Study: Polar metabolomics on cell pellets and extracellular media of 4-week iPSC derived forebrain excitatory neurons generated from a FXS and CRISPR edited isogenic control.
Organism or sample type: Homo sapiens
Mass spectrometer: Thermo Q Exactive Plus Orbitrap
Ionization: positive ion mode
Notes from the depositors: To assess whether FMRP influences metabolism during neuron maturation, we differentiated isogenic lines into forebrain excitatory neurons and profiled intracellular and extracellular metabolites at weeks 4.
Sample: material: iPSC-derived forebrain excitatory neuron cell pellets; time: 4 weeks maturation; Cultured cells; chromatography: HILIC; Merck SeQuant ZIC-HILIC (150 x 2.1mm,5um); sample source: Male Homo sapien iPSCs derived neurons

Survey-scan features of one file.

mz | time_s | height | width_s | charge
260.072 | 395 | 5.1e5 | 23 | -
365.105 | 395 | 4.0e5 | 34 | -
231.134 | 397 | 8.2e5 | 14 | -
115.465 | 397 | 3.6e5 | 23 | -
194.048 | 398 | 3.3e5 | 27 | -
200.184 | 398 | 2.5e5 | 20 | -
147.044 | 400 | 4.8e5 | 14 | -
71.072 | 401 | 2.9e5 | 24 | -
171.075 | 401 | 2.8e5 | 13 | -
226.045 | 402 | 5.8e5 | 20 | -
119.049 | 404 | 6.8e5 | 14 | -
123.044 | 404 | 6.8e5 | 20 | -
241.155 | 404 | 4.1e5 | 11 | -
143.082 | 404 | 3.8e5 | 24 | -
91.055 | 404 | 3.4e5 | 16 | -
183.085 | 405 | 8.1e5 | 17 | -
84.081 | 405 | 3.1e5 | 65 | -
158.092 | 405 | 2.7e5 | 9 | -
338.182 | 405 | 2.7e5 | 9 | -
137.082 | 405 | 2.2e5 | 16 | -
220.093 | 405 | 2.1e5 | 11 | -
251.185 | 405 | 2.0e5 | 13 | -
125.108 | 405 | 2.0e5 | 55 | -
182.077 | 405 | 1.9e5 | 7 | -
363.090 | 405 | 1.7e5 | 10 | -
125.082 | 407 | 2.8e5 | 53 | -
118.065 | 407 | 2.0e5 | 9 | -
102.055 | 407 | 1.9e5 | 9 | -
255.101 | 408 | 5.4e5 | 17 | -
128.071 | 408 | 4.7e5 | 40 | -
122.081 | 408 | 4.5e5 | 6 | -
147.113 | 408 | 2.8e5 | 13 | -
122.072 | 408 | 2.6e5 | 40 | -
126.055 | 408 | 2.4e5 | 56 | -
85.077 | 408 | 1.9e5 | 59 | -
227.175 | 408 | 1.7e5 | 50 | -
154.098 | 408 | 1.6e5 | 9 | -
128.082 | 408 | 1.4e5 | 32 | -
236.072 | 408 | 1.1e5 | 17 | -
140.082 | 410 | 3.1e5 | 30 | -
